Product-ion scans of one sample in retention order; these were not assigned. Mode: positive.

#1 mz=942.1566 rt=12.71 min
784.4824(3); 939.6412(4); 940.1633(3); 940.3019(4); 940.6457(3);
942.1588(100)

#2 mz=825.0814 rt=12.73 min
309.2788(3); 618.5267(2); 822.8976(8); 823.2369(9); 823.5642(13);
825.0825(100)

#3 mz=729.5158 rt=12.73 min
591.5005(14); 592.5045(11); 685.4435(54); 686.4428(29); 687.4597(7);
725.5008(6); 725.7388(10); 725.8403(39); 725.9850(27); 726.1685(50);
726.2329(15); 726.5018(33); 726.8370(11); 729.5184(100)

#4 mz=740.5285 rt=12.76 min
123.1180(8); 263.2393(9); 306.2793(6); 459.1885(7); 461.2095(5);
599.5095(100); 600.5128(40); 601.5163(6); 736.7460(10); 736.9966(17);
737.2463(15); 737.4965(9); 738.5128(6); 738.8384(5)

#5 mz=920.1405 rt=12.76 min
784.4922(9); 785.4984(5); 853.7352(2); 916.2886(3); 916.6126(3);
916.9503(3); 917.1556(3); 920.1411(100)

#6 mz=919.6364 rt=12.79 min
784.4931(12); 785.4901(7); 786.5073(3); 915.9566(3); 916.2939(6);
916.6217(6); 917.1679(2); 917.6616(5); 919.6384(100)

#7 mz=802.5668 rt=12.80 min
778.8688(3); 800.5515(5); 802.5653(100)

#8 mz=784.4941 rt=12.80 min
124.0918(4); 167.9823(7); 184.0761(8); 185.9891(5); 325.2126(9);
439.2283(5); 504.2506(5); 780.5497(4); 781.0644(5); 781.5587(5);
782.5334(3); 782.8545(3); 784.4948(100)

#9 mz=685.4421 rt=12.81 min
216.0039(4); 617.5091(5); 683.3311(5); 685.4423(100)

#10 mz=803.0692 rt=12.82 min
755.4261(3); 801.5602(6); 803.0682(100)

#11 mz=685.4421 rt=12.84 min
682.2016(7); 682.4380(3); 685.4414(100)

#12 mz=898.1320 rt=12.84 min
643.5352(2); 894.7281(12); 895.6454(2); 895.7367(6); 896.2816(3);
896.6188(5); 898.1259(100)

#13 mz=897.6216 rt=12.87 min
157.1215(2); 660.5883(2); 893.6107(2); 893.7334(12); 894.7238(15);
895.1379(2); 895.6421(3); 895.7406(5); 895.9428(2); 897.6258(100)

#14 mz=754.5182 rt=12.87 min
750.7493(6); 750.9990(11); 751.2463(7); 751.5014(15); 751.7553(5);
752.0123(7); 752.1880(4); 752.4919(5); 752.5506(6); 754.5145(100)

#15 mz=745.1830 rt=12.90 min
600.5065(11); 601.5188(4); 660.5950(3); 741.6171(2); 742.8347(3);
743.1645(4); 743.4525(3); 743.5018(4); 745.1827(100)

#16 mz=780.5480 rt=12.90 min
167.9818(4); 184.0740(13); 439.2237(8); 504.2468(9); 643.5279(5);
777.5288(9); 778.1939(24); 778.5323(25); 778.8627(14); 780.5510(100)

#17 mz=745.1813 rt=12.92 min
215.1551(2); 600.5131(12); 601.5157(8); 742.8312(5); 743.1649(4);
743.2401(2); 743.5021(3); 745.1822(100)

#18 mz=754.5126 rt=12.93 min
738.8311(4); 739.1777(4); 739.5170(3); 750.9966(5); 751.2491(8);
751.4996(7); 751.7498(4); 752.5386(3); 754.5096(100)

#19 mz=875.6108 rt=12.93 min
157.1276(2); 871.9191(3); 872.2586(6); 872.5848(3); 873.6121(3);
875.6126(100)

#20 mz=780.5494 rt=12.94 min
184.0750(6); 325.2090(6); 439.2232(4); 504.2493(4); 778.1979(10);
778.5334(12); 778.8728(13); 780.5502(100)

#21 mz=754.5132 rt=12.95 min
437.7827(3); 738.8485(4); 739.5157(3); 750.9954(7); 751.2536(10);
751.5019(14); 751.7473(6); 752.2452(4); 752.5004(3); 754.5131(100)

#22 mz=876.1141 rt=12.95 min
872.2600(3); 872.5969(3); 872.9276(2); 873.1339(2); 873.6284(2);
876.1121(100)

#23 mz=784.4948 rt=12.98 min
124.0885(4); 167.9796(5); 184.0748(8); 325.2170(5); 439.2267(9);
504.2446(5); 780.5524(16); 781.0510(34); 781.5541(39); 782.0577(24);
782.1982(6); 782.5468(19); 782.8714(8); 784.4894(100)

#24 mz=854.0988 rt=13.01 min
784.4911(49); 785.4946(16); 786.4911(9); 851.5602(5); 851.9046(9);
852.2260(6); 852.5191(5); 854.0978(100)

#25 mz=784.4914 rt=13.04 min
124.0881(3); 167.9810(5); 185.9921(3); 325.2115(14); 439.2242(8);
461.2020(3); 504.2504(11); 781.0462(7); 781.5532(22); 782.0576(20);
782.2005(10); 782.5331(14); 782.8596(14); 784.4909(100)

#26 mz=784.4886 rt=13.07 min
167.9795(5); 184.0759(7); 185.9920(4); 325.2109(5); 439.2267(6);
504.2507(9); 505.2517(5); 781.0538(5); 781.5546(9); 782.0578(9);
782.1912(8); 782.5319(15); 782.8644(8); 784.4894(100)

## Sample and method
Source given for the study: food metagenome
Mass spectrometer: maXis
Beverage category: complex
Material: strawberry protein shake
Method: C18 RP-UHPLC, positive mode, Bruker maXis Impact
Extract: ethanol extraction
Project: GFOP beverage
Tags: food, beverage
Repository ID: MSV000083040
